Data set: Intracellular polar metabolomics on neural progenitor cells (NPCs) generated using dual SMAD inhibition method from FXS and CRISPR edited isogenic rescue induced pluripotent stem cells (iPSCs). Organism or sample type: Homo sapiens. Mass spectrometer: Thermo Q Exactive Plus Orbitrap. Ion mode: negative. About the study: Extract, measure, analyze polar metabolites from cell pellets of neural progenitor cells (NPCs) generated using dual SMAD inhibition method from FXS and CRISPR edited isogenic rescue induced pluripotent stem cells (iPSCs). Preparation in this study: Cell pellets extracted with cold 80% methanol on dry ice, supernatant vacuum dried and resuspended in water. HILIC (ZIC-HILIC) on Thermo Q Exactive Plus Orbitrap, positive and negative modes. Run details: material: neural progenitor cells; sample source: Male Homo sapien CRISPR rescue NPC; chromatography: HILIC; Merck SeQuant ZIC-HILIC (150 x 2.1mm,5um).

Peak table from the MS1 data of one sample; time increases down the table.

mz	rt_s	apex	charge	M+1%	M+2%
393.073	626	4.6e5	1	15	3
312.172	626	7.8e4	-	-	-
91.029	627	7.3e5	-	-	-
152.001	627	5.5e5	-	-	-
108.019	627	4.3e5	-	-	-
124.051	627	3.4e5	-	-	-
158.046	627	2.0e5	-	-	-
190.073	627	1.6e5	-	-	-
166.017	627	1.2e5	-	-	-
164.046	627	1.1e5	-	-	-
491.050	627	9.7e4	-	-	-
120.995	627	9.3e4	-	-	-
227.105	627	8.0e4	-	-	-
527.139	627	1.2e5	-	-	-
150.970	629	7.3e5	-	-	-
296.870	629	4.6e5	-	-	-
394.846	629	2.7e5	-	-	-
371.539	629	1.4e5	2	43	-
292.924	629	1.4e5	-	-	-
314.905	629	1.1e5	-	-	-
387.035	629	1.1e5	1	10	-
237.902	629	8.7e4	-	-	-
334.880	629	5.5e5	-	-	-
316.877	629	1.0e5	-	-	-
88.039	630	8.5e5	-	-	-
526.135	630	6.0e5	-	-	-
311.169	630	3.8e5	-	-	-
131.045	630	2.7e5	-	-	-
436.104	630	2.6e5	-	-	-
535.085	630	2.6e5	2	42	-
169.980	630	1.8e5	-	-	-
175.946	630	1.4e5	-	-	-
235.913	630	1.3e5	-	-	-
313.891	630	1.3e5	-	-	-
372.858	630	1.3e5	1	28	-
434.814	630	1.3e5	1	19	-
106.980	630	1.2e5	-	-	-
219.014	630	1.1e5	-	-	-
145.013	630	8.2e4	-	-	-
135.018	630	7.6e4	-	-	-
